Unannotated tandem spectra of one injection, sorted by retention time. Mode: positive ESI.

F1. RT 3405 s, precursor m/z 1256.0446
1) 439.726,32
2) 597.308,14
3) 653.456,54
4) 694.092,13
5) 734.868,27
6) 786.727,26
7) 787.950,100
8) 788.904,52
9) 804.647,13
10) 819.925,37
11) 830.775,46
12) 851.535,38
13) 919.973,13
14) 980.706,17
15) 1064.622,15
16) 1094.034,17
17) 1112.378,11
18) 1115.204,39
19) 1117.046,26
20) 1198.402,12
21) 1204.981,15
22) 1238.532,13

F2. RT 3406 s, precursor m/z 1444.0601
1) 390.438,14
2) 577.725,100
3) 578.727,20
4) 579.842,7
5) 585.741,4
6) 602.757,3
7) 603.801,3
8) 718.705,58
9) 719.773,14
10) 720.852,6
11) 724.742,5
12) 725.884,21
13) 726.783,57
14) 786.922,7
15) 787.887,12
16) 788.943,5
17) 941.147,3
18) 942.138,3
19) 943.102,4
20) 964.833,2
21) 967.060,15

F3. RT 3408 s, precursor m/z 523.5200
1) 95.085,5
2) 104.107,4
3) 109.101,3
4) 121.101,3
5) 184.073,11
6) 252.268,7
7) 253.271,12
8) 254.275,10
9) 255.278,4
10) 256.262,4
11) 257.266,3
12) 264.268,38
13) 265.272,100
14) 266.275,83
15) 267.278,24
16) 282.280,5
17) 283.282,16
18) 284.285,16
19) 285.288,7
20) 504.510,3
21) 505.511,4
22) 523.517,15

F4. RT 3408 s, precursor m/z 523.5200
1) 266.324,43
2) 267.329,14
3) 282.271,3
4) 284.355,9
5) 492.708,4
6) 493.672,16
7) 503.671,11
8) 504.700,24
9) 505.663,100
10) 506.807,2

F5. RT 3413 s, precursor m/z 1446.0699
1) 577.793,54
2) 578.728,100
3) 579.770,30
4) 580.594,8
5) 586.747,12
6) 603.822,11
7) 701.722,5
8) 702.865,8
9) 705.684,5
10) 708.850,6
11) 718.108,13
12) 718.952,21
13) 719.899,61
14) 720.910,30
15) 726.920,42
16) 727.864,53
17) 728.797,45
18) 746.868,7
19) 967.114,16
20) 968.106,24
21) 969.165,14
22) 1169.998,10

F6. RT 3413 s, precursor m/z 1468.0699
1) 364.434,4
2) 390.441,28
3) 577.703,87
4) 601.785,5
5) 603.707,9
6) 609.798,5
7) 627.807,10
8) 700.902,3
9) 718.645,58
10) 719.737,3
11) 724.049,3
12) 724.814,5
13) 726.700,4
14) 732.800,4
15) 741.920,4
16) 742.698,4
17) 744.821,7
18) 749.544,9
19) 750.706,100
20) 768.729,9
21) 967.144,20
22) 991.115,4

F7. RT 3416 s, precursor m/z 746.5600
1) 184.123,17
2) 185.056,2
3) 603.776,10
4) 604.767,16
5) 605.767,100
6) 606.815,2
7) 703.746,5

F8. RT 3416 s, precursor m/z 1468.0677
1) 390.470,12
2) 392.476,4
3) 577.701,13
4) 578.729,16
5) 579.712,8
6) 585.781,3
7) 603.714,100
8) 604.760,9
9) 718.812,9
10) 719.842,9
11) 720.775,5
12) 726.724,39
13) 743.916,8
14) 744.866,64
15) 750.846,11
16) 751.873,15
17) 752.852,16
18) 786.928,3
19) 968.086,4
20) 968.979,3
21) 992.447,2
22) 993.187,14

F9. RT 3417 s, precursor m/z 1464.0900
1) 577.736,56
2) 578.726,71
3) 579.714,44
4) 603.789,67
5) 604.801,100
6) 605.797,49
7) 606.882,5
8) 718.837,32
9) 719.771,36
10) 720.812,33
11) 744.758,59
12) 745.827,78
13) 746.750,45

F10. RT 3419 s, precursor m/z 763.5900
1) 184.162,100
2) 185.149,35
3) 186.176,22
4) 187.060,4

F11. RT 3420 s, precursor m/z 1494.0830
1) 390.438,24
2) 603.770,100
3) 627.842,46
4) 706.884,10
5) 707.958,7
6) 708.868,6
7) 726.788,22
8) 732.878,15
9) 733.841,13
10) 734.824,44
11) 744.798,64
12) 750.788,95
13) 760.959,55
14) 761.929,11
15) 767.629,7
16) 768.769,45
17) 774.814,8
18) 786.815,7
19) 787.875,7
20) 943.878,9
21) 993.146,14
22) 1017.164,9

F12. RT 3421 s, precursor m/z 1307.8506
1) 400.999,12
2) 522.571,36
3) 536.660,10
4) 633.755,6
5) 692.936,12
6) 769.057,18
7) 786.861,60
8) 787.994,17
9) 811.003,14
10) 890.417,7
11) 977.182,6
12) 1015.090,14
13) 1016.157,18
14) 1017.098,100
15) 1017.726,11
16) 1084.222,8
17) 1136.320,6
18) 1152.073,7
19) 1163.688,8
20) 1211.369,12
21) 1282.885,13
22) 1290.259,21

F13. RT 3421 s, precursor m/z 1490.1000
1) 603.711,69
2) 604.697,100
3) 605.722,43
4) 744.734,48
5) 745.775,70
6) 746.818,31

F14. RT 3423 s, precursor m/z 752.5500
1) 361.438,14
2) 362.446,22
3) 363.433,15
4) 390.453,69
5) 391.451,100
6) 392.437,50
7) 393.312,2
8) 611.758,42
9) 734.806,45

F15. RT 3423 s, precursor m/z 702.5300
1) 311.353,4
2) 312.347,6
3) 337.403,17
4) 338.385,21
5) 339.372,15
6) 362.330,4
7) 363.380,7
8) 364.389,76
9) 365.384,93
10) 366.378,41
11) 388.447,3
12) 390.399,24
13) 391.405,35
14) 392.394,19
15) 560.771,2
16) 561.691,100
17) 562.342,4
18) 683.767,22
19) 684.743,43
20) 685.701,2

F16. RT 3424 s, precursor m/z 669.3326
1) 277.338,7
2) 340.156,23
3) 613.736,3
4) 650.142,2
5) 650.983,19
6) 652.391,100

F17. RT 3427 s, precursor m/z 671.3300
1) 295.323,33
2) 340.172,2
3) 341.178,2
4) 342.155,9
5) 613.834,2
6) 614.755,3
7) 653.102,12
8) 654.361,100

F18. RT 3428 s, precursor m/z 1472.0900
1) 390.463,14
2) 585.824,4
3) 586.844,3
4) 587.804,2
5) 603.764,64
6) 604.775,100
7) 605.773,46
8) 726.763,29
9) 727.808,43
10) 728.829,23
11) 744.808,41
12) 745.759,55
13) 746.833,31
14) 753.833,2
15) 787.845,2
16) 993.188,2
17) 994.236,13
18) 995.202,10

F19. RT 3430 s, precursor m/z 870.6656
1) 210.232,4
2) 310.849,6
3) 322.235,4
4) 377.386,4
5) 495.673,3
6) 577.690,3
7) 604.676,3
8) 605.880,3
9) 684.840,14
10) 685.837,48
11) 687.979,3
12) 758.949,5
13) 760.925,5
14) 783.953,5
15) 794.961,4
16) 810.953,5
17) 811.934,7
18) 812.907,100
19) 814.045,3
20) 852.277,3
21) 853.077,5
22) 853.926,3

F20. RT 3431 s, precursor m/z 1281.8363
1) 273.824,11
2) 310.370,23
3) 479.535,11
4) 538.718,11
5) 623.337,25
6) 678.796,11
7) 744.955,16
8) 760.865,27
9) 786.782,100
10) 788.748,23
11) 813.694,12
12) 884.403,12
13) 968.654,16
14) 991.053,20
15) 1117.127,26
16) 1118.154,14
17) 1208.353,13
18) 1221.285,13
19) 1248.238,10
20) 1250.238,10
21) 1262.249,31
22) 1264.392,60

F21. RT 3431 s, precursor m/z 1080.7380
1) 576.746,39
2) 594.735,8
3) 738.927,5
4) 756.884,4
5) 900.955,12
6) 918.872,11
7) 1063.003,100
8) 1064.068,2

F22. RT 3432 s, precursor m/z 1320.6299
1) 513.583,15
2) 611.847,23
3) 630.783,12
4) 658.894,18
5) 670.557,18
6) 765.044,20
7) 794.329,13
8) 808.640,15
9) 814.609,11
10) 909.620,41
11) 938.633,13
12) 946.918,17
13) 967.867,20
14) 1028.813,60
15) 1029.857,100
16) 1082.814,11
17) 1113.624,12
18) 1125.219,13
19) 1209.411,22
20) 1230.738,16
21) 1284.605,11
22) 1317.085,22

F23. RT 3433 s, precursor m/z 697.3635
1) 259.088,10
2) 552.781,10
3) 566.782,30
4) 573.750,13
5) 580.846,65
6) 584.678,8
7) 595.761,12
8) 599.824,47
9) 621.600,12
10) 622.842,9
11) 623.706,9
12) 636.957,9
13) 638.943,11
14) 639.791,21
15) 640.639,41
16) 641.766,42
17) 653.772,11
18) 654.567,11
19) 661.903,13
20) 678.909,60
21) 679.797,100
22) 680.721,49

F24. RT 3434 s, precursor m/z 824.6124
1) 184.115,100
2) 248.215,3
3) 542.658,2
4) 641.758,4
5) 765.719,97
6) 766.624,4
7) 806.859,5

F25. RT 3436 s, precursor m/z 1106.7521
1) 303.193,19
2) 314.164,27
3) 473.735,19
4) 522.671,34
5) 538.845,26
6) 546.348,18
7) 603.032,40
8) 686.799,18
9) 689.901,29
10) 750.786,23
11) 891.448,66
12) 892.430,31
13) 896.263,20
14) 906.043,53
15) 940.204,72
16) 950.045,23
17) 994.223,20
18) 995.164,81
19) 1010.350,18
20) 1046.159,59
21) 1060.166,30
22) 1089.179,100

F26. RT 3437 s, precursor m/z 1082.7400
1) 309.385,4
2) 576.795,14
3) 577.787,21
4) 578.742,15
5) 595.812,4
6) 596.835,4
7) 603.118,2
8) 740.944,3
9) 901.850,2
10) 902.954,10
11) 920.877,15
12) 1063.048,3
13) 1064.410,9
14) 1065.058,100

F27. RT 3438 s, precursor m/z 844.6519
1) 91.911,3
2) 93.026,3
3) 104.107,17
4) 126.095,3
5) 184.073,100
6) 251.803,3
7) 279.916,3
8) 309.281,4
9) 309.956,3
10) 326.741,3
11) 375.414,3
12) 484.995,3
13) 659.591,11
14) 716.978,3
15) 756.924,3
16) 844.641,8

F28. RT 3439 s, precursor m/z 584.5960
1) 422.693,7
2) 436.706,9
3) 438.701,3
4) 450.726,11
5) 452.683,5
6) 454.726,3
7) 464.752,9
8) 466.680,5
9) 468.688,25
10) 478.772,3
11) 480.850,3
12) 482.730,34
13) 496.734,34
14) 506.768,4
15) 510.765,22
16) 522.777,4
17) 524.780,8
18) 527.602,17
19) 528.612,27
20) 548.817,4
21) 566.806,100
22) 567.744,5

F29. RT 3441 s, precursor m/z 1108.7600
1) 378.400,21
2) 477.686,64
3) 488.589,30
4) 547.019,20
5) 550.483,50
6) 585.515,23
7) 589.515,31
8) 602.881,30
9) 630.792,38
10) 690.375,21
11) 756.917,21
12) 850.180,24
13) 879.332,24
14) 881.944,78
15) 911.281,34
16) 947.028,42
17) 997.280,35
18) 1050.168,98
19) 1075.345,23
20) 1083.059,21
21) 1091.171,100
22) 1092.401,73

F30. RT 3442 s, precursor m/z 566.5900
1) 510.554,7
2) 531.757,5
3) 547.817,5
4) 548.845,74
5) 549.756,100

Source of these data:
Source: Homo sapiens
MS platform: LTQ Orbitrap Velos
Time: 48 h
Material: primary human airway epithelial cells
Method: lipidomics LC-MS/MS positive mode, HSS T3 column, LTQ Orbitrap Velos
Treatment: icMERS-CoV infection
Title: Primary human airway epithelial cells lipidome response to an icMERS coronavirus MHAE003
